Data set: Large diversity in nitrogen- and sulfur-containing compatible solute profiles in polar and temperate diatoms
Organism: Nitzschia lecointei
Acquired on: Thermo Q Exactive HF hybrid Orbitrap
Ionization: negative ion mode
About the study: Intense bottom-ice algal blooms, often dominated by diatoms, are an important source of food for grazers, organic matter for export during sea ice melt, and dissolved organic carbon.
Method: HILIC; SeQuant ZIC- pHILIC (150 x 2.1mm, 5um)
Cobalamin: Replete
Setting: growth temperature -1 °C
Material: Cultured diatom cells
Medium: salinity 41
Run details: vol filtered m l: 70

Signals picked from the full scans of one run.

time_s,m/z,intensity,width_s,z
363,61.017,3.7e5,11,-
363,121.028,1.6e5,32,-
363,146.024,1.3e5,20,-
364,145.051,3.1e5,7,-
364,133.051,2.5e5,10,-
365,65.013,5.7e5,4,-
365,82.040,4.9e5,6,-
365,159.067,2.1e5,6,-
365,163.062,2.0e5,9,-
365,95.024,1.9e5,8,-
365,124.050,1.6e5,12,-
365,93.008,1.4e5,7,-
365,138.066,1.3e5,11,-
365,96.008,1.3e5,63,-
365,122.035,9.7e4,10,-
366,114.935,4.8e5,7,-
366,61.036,1.8e5,16,-
367,61.115,6.7e5,32,-
367,120.056,4.9e5,6,-
367,105.045,4.3e5,6,-
367,130.040,3.3e5,7,-
367,131.035,3.2e5,7,-
367,118.040,2.6e5,7,-
367,311.169,2.0e5,15,-
367,96.056,1.5e5,12,-
367,107.024,1.5e5,33,-
367,161.046,6.5e4,6,-
368,277.145,1.2e5,7,-
368,129.055,1.2e5,17,-
369,60.869,6.0e5,15,-
369,116.933,3.4e5,51,-
369,172.121,1.0e5,21,-
370,124.990,1.5e5,37,-
371,124.051,1.3e5,7,-
372,429.107,1.2e5,18,-
373,126.997,6.8e5,43,-
374,65.997,2.6e5,23,-
376,60.974,1.3e5,7,-
377,72.992,9.5e4,8,-
378,152.986,1.1e5,30,-
